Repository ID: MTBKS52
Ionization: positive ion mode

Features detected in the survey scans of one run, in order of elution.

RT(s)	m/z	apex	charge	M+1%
27	102.090	1.4e1	-	-
27	135.950	1.4e1	-	-
28	142.964	1.9e1	-	-
28	100.939	5.1e0	-	-
29	145.960	1.5e1	-	-
30	143.964	3.1e1	-	-
30	186.965	1.5e1	-	-
32	145.941	2.6e1	-	-
32	142.968	2.0e1	-	-
32	155.007	2.6e1	-	-
32	118.947	1.3e1	-	-
33	258.884	1.2e1	-	-
33	139.029	5.1e0	-	-
33	128.952	2.5e1	-	-
34	140.997	7.0e0	-	-
35	185.984	1.3e1	-	-
35	144.967	7.9e0	-	-
37	151.952	7.1e0	-	-
37	146.946	5.1e0	-	-
38	155.005	3.5e1	-	-
38	128.955	3.1e1	-	-
38	130.967	2.4e1	-	-
40	112.115	1.0e1	-	-
42	611.886	4.4e1	-	-
43	498.913	4.3e1	-	-
43	556.869	4.3e1	-	-
43	215.918	3.2e1	-	-
43	785.809	2.8e1	-	-
43	868.832	2.4e1	-	-
43	483.849	2.0e1	-	-
43	110.312	1.8e1	-	-
43	451.908	4.2e1	-	-
43	441.881	3.7e1	-	-
43	754.857	3.6e1	-	-
44	442.882	4.1e1	-	-
44	110.268	3.9e1	-	-
44	149.957	2.9e1	-	-
44	224.913	2.1e1	-	-
44	329.901	1.3e1	-	-
51	359.912	3.3e1	-	-
51	131.056	4.4e1	-	-
52	118.088	2.6e1	-	-
53	300.061	1.9e1	-	-
54	513.121	4.1e1	-	-
55	120.071	3.8e1	-	-
55	106.054	2.6e1	-	-
56	133.061	4.2e1	-	-
56	432.168	3.1e1	-	-
56	305.138	2.6e1	-	-
57	484.118	4.6e1	-	-
57	475.179	4.5e1	-	-
57	219.098	4.4e1	-	-
57	558.089	3.9e1	-	-
57	279.050	3.9e1	-	-
57	264.026	3.8e1	-	-
57	1580.455	2.8e1	-	-
57	175.118	2.6e1	-	-
57	561.221	2.3e1	-	-
57	712.704	3.5e1	-	-
58	514.119	4.6e1	-	-
58	1203.241	2.1e1	-	-
59	805.179	2.8e1	-	-
59	983.126	2.6e1	-	-
59	542.130	1.9e1	-	-
59	457.018	3.2e1	-	-
59	874.077	3.0e1	-	-
59	1215.187	2.1e1	1	99
60	860.124	4.4e1	1	81
60	934.128	1.0e1	-	-
60	798.126	3.9e1	-	-
60	435.023	2.3e1	-	-
60	875.065	2.0e1	-	-
60	112.899	1.2e1	-	-
61	433.023	3.6e1	-	-
61	553.062	3.1e1	-	-
61	222.940	1.4e1	-	-
62	774.080	8.4e0	-	-
62	565.060	2.7e1	-	-
62	873.056	1.7e1	-	-
62	104.070	1.1e1	-	-
62	349.086	1.1e1	-	-
62	501.111	9.1e0	-	-
62	143.036	6.1e0	-	-
63	397.042	2.8e1	-	-
63	494.017	1.4e1	-	-
64	120.067	1.9e1	-	-
64	115.041	9.7e0	-	-
64	175.126	1.4e1	-	-
64	163.063	1.3e1	-	-
64	860.093	1.3e1	-	-
65	641.040	8.5e0	-	-
65	105.118	8.1e0	-	-
65	265.019	1.9e1	-	-
65	531.061	1.7e1	-	-
65	128.950	1.4e1	-	-
66	348.077	2.2e1	-	-
66	157.019	2.0e1	-	-
66	106.049	1.1e1	-	-
66	231.981	1.0e1	-	-
66	104.070	7.1e0	-	-
66	439.005	6.3e0	-	-
67	102.058	1.7e1	-	-
67	277.981	2.8e1	-	-
67	601.071	1.5e1	-	-
67	229.977	1.4e1	-	-
67	101.024	9.1e0	-	-
68	543.129	3.6e1	-	-
68	115.042	1.9e1	-	-
68	145.055	1.5e1	-	-
68	321.968	1.3e1	-	-
68	324.026	1.0e1	-	-
68	462.202	7.1e0	-	-
69	143.037	2.4e1	-	-
69	120.066	9.1e0	-	-
70	363.003	3.2e1	-	-
70	113.024	1.6e1	-	-
70	347.981	1.0e1	-	-
70	123.015	6.1e0	-	-
70	349.054	6.0e0	-	-
70	157.014	1.9e1	-	-
70	348.075	1.7e1	-	-
70	205.956	1.6e1	-	-
71	134.045	2.2e1	-	-
71	601.067	1.7e1	-	-
71	125.021	1.3e1	-	-
71	116.047	6.4e0	-	-
71	305.129	6.1e0	-	-
72	365.104	2.1e1	-	-
72	516.992	1.1e1	-	-
72	497.019	8.1e0	-	-
72	496.029	5.2e0	-	-
73	158.960	1.3e1	-	-
73	314.967	6.1e0	-	-
74	130.964	1.0e1	-	-
74	275.995	4.1e1	-	-
74	120.071	1.1e1	-	-
74	186.963	7.9e0	-	-
75	396.040	4.2e1	-	-
75	157.010	1.7e1	-	-
75	142.974	9.6e0	-	-
75	515.121	8.1e0	-	-
75	514.126	3.5e1	-	-
75	158.969	1.7e1	-	-
75	130.968	9.4e0	-	-
75	201.016	7.1e0	-	-
76	155.000	1.3e1	-	-
77	397.044	2.0e1	-	-
77	365.104	2.0e1	-	-
77	102.097	1.5e1	-	-
77	143.960	9.6e0	-	-
77	543.070	2.0e1	-	-
77	281.055	9.1e0	-	-
77	511.103	7.1e0	-	-
78	275.999	4.3e1	-	-
78	128.041	1.0e1	-	-
79	136.064	3.6e1	-	-
79	115.044	1.9e1	-	-
79	147.083	2.8e1	-	-
79	189.043	2.6e1	-	-
79	603.057	1.0e1	-	-
80	124.039	3.7e1	-	-
80	134.051	1.6e1	-	-
80	175.110	1.2e1	-	-
80	171.032	6.2e0	-	-
80	261.058	1.1e1	-	-
80	145.957	7.1e0	-	-
81	102.091	9.8e0	-	-
82	157.015	2.1e1	-	-
82	603.071	1.0e1	-	-
83	186.018	2.2e1	-	-
83	147.079	1.5e1	-	-
84	604.061	1.2e1	-	-
84	130.971	1.0e1	-	-
84	207.046	7.1e0	-	-
84	244.997	1.2e1	-	-
84	303.966	9.1e0	-	-
85	263.020	3.5e1	-	-
85	382.074	2.5e1	-	-
85	127.039	2.0e1	-	-
85	143.957	1.3e1	-	-
85	492.179	1.2e1	-	-
85	175.118	7.1e0	-	-
85	173.964	5.1e0	-	-
85	104.054	3.3e1	-	-
85	102.058	1.6e1	-	-
85	152.061	1.2e1	-	-
86	123.059	1.1e1	-	-
86	435.009	7.1e0	-	-
86	102.094	2.1e1	-	-
86	145.051	1.0e1	-	-
86	115.039	1.0e1	-	-
87	227.021	1.6e1	-	-
87	185.952	1.3e1	-	-
87	465.976	1.1e1	-	-
87	303.982	1.0e1	-	-
87	301.985	9.1e0	-	-
89	405.992	3.1e1	-	-
89	419.984	1.5e1	-	-
89	544.075	1.1e1	-	-
89	263.024	1.0e1	-	-
90	589.060	2.5e1	-	-
90	212.946	8.0e0	-	-
90	450.983	3.5e1	-	-
90	348.079	3.2e1	-	-
90	227.025	2.8e1	-	-
90	307.086	2.8e1	-	-
90	147.079	1.6e1	-	-
90	524.049	1.0e1	-	-
90	215.021	9.1e0	-	-
90	344.929	6.1e0	-	-
91	125.025	4.0e1	-	-
91	141.022	3.4e1	-	-
91	464.989	1.3e1	-	-
91	222.066	3.7e1	-	-
91	158.969	1.7e1	-	-
91	123.012	1.1e1	-	-
91	332.557	7.1e0	-	-
92	287.982	1.9e1	-	-
92	452.985	1.6e1	-	-
92	348.990	7.0e0	-	-
92	111.014	3.1e1	-	-
92	230.996	2.6e1	-	-
92	544.083	2.5e1	-	-
92	147.031	1.9e1	-	-
92	409.027	1.1e1	-	-
92	140.016	7.1e0	-	-
92	202.958	6.1e0	-	-
93	407.034	9.5e0	-	-
94	482.004	3.4e1	-	-
94	111.009	2.9e1	-	-
94	263.961	2.4e1	-	-
94	485.010	1.8e1	-	-
94	365.113	1.4e1	-	-
94	128.953	1.1e1	-	-
94	633.099	7.6e0	-	-
95	127.042	3.7e1	-	-
95	277.027	3.0e1	-	-
95	173.048	2.0e1	-	-
95	361.957	1.1e1	-	-
96	229.154	2.2e1	-	-
96	183.027	1.2e1	-	-
96	143.967	1.6e1	-	-
96	365.108	1.3e1	-	-
96	114.969	8.0e0	-	-
96	134.046	7.1e0	-	-
97	317.974	9.1e0	-	-
97	128.956	2.0e1	-	-
97	307.083	1.7e1	-	-
98	275.998	1.9e1	-	-
98	102.093	1.8e1	-	-
98	544.123	2.5e1	-	-
98	187.107	6.1e0	-	-
98	162.076	6.1e0	-	-
99	145.050	8.1e0	-	-
99	544.133	2.8e1	-	-
99	396.039	1.5e1	-	-
99	106.049	8.1e0	-	-
100	104.107	1.9e1	-	-
100	229.162	1.9e1	-	-
100	361.959	1.1e1	-	-
100	228.967	2.9e1	-	-
100	307.088	2.0e1	-	-
100	117.941	1.0e1	-	-
101	113.968	2.8e1	-	-
101	131.051	6.5e0	-	-
102	439.088	5.1e0	-	-
103	130.969	1.6e1	-	-
103	292.028	8.1e0	-	-
104	439.088	5.1e0	-	-
105	381.085	3.7e1	-	-
105	129.019	1.2e1	-	-
105	128.956	2.2e1	-	-
105	157.019	9.1e0	-	-
105	364.060	7.1e0	-	-
106	158.965	3.2e1	-	-
106	143.037	1.7e1	-	-
106	186.952	6.1e0	-	-
106	127.043	2.1e1	-	-
106	115.042	1.5e1	-	-
107	241.153	1.3e1	-	-
107	106.051	7.1e0	-	-
107	202.957	5.1e0	-	-
107	102.091	1.8e1	-	-
107	139.012	1.3e1	-	-
107	189.044	7.1e0	-	-
108	538.124	4.4e1	-	-
108	190.071	2.6e1	-	-
108	128.950	2.3e1	-	-
108	172.061	2.0e1	-	-
108	697.061	1.0e1	-	-
108	114.060	1.0e1	-	-
108	114.973	9.1e0	-	-
108	203.045	7.1e0	-	-
108	147.071	6.1e0	-	-
108	313.576	2.8e1	-	-
108	229.157	2.6e1	-	-
108	666.038	5.1e0	-	-
109	257.574	1.1e1	-	-
109	111.019	1.3e1	-	-
110	130.975	2.2e1	-	-
110	219.137	8.1e0	-	-
111	229.157	3.8e1	-	-
111	102.095	1.8e1	-	-
111	297.101	1.6e1	-	-
112	524.202	4.3e1	-	-
112	113.966	3.9e1	-	-
113	241.158	3.4e1	-	-
113	213.984	3.1e1	-	-
113	145.966	8.8e0	-	-
113	107.071	9.1e0	-	-
114	189.960	3.6e1	-	-
114	175.092	1.3e1	-	-
115	170.051	2.7e1	-	-
115	111.021	1.4e1	-	-
115	104.112	6.1e0	-	-
116	158.965	4.1e1	-	-
117	322.089	2.7e1	-	-
118	133.109	4.3e1	-	-
118	260.166	3.1e1	-	-
118	114.972	1.5e1	-	-
118	449.237	1.1e1	-	-
118	115.966	7.1e0	-	-
119	121.066	3.7e1	-	-
119	247.134	2.6e1	-	-
120	186.964	1.5e1	-	-
120	145.932	1.0e1	-	-
121	155.003	2.7e1	-	-
121	702.117	1.9e1	-	-
121	102.092	1.7e1	-	-
121	143.959	1.3e1	-	-
121	117.938	7.9e0	-	-
121	201.012	9.1e0	-	-
121	139.967	8.1e0	-	-
122	128.951	2.4e1	-	-
122	184.998	1.3e1	-	-
123	116.075	1.4e1	-	-
124	137.048	1.5e1	-	-
124	275.984	6.1e0	-	-
125	112.019	8.2e0	-	-
125	223.071	5.1e0	-	-
125	111.016	1.1e1	-	-
125	107.076	5.1e0	-	-
126	143.962	1.4e1	-	-
126	157.997	8.1e0	-	-
127	428.022	2.3e1	-	-
127	100.513	6.1e0	-	-
127	153.020	4.5e1	-	-
127	322.091	1.4e1	-	-
127	142.963	1.2e1	-	-
127	369.010	5.1e0	-	-
128	374.111	3.1e1	-	-
128	337.086	8.5e0	-	-
128	127.044	5.1e0	-	-
129	115.962	8.6e0	-	-
129	110.017	6.1e0	-	-
130	364.043	1.0e1	-	-
130	130.052	1.0e1	-	-
130	114.970	7.2e0	-	-
130	340.034	5.1e0	-	-
130	123.043	1.4e1	-	-
131	145.053	9.1e0	-	-
131	120.088	6.1e0	-	-
131	482.113	1.1e1	-	-
132	337.100	9.1e0	-	-
132	169.987	7.1e0	-	-
132	139.023	6.8e0	-	-
132	111.024	1.3e1	-	-
134	186.957	2.0e1	-	-
134	143.038	7.5e0	-	-
134	193.930	5.1e0	-	-
136	206.106	3.8e1	-	-
136	111.020	1.5e1	-	-
136	142.963	7.2e0	-	-
136	130.057	6.1e0	-	-
136	209.049	3.7e1	-	-
136	149.958	6.1e0	-	-
137	193.926	6.1e0	-	-
137	115.036	5.1e0	-	-
138	202.955	5.1e0	-	-
139	347.198	1.0e1	-	-
139	140.966	6.1e0	-	-
140	110.022	7.1e0	-	-
140	120.084	1.0e1	-	-
141	128.953	3.4e1	-	-
142	169.050	4.2e1	-	-
142	215.142	1.6e1	-	-
142	297.108	1.0e1	-	-
142	145.932	9.1e0	-	-
143	115.968	1.3e1	-	-
143	114.969	9.8e0	-	-
143	307.084	6.1e0	-	-
144	111.023	1.9e1	-	-
145	131.970	5.2e0	-	-
146	305.121	4.2e1	-	-
146	121.088	2.8e1	-	-
146	102.094	2.7e1	-	-
146	337.079	2.0e1	-	-
146	149.956	9.3e0	-	-
147	112.021	9.1e0	-	-
148	138.057	2.5e1	-	-
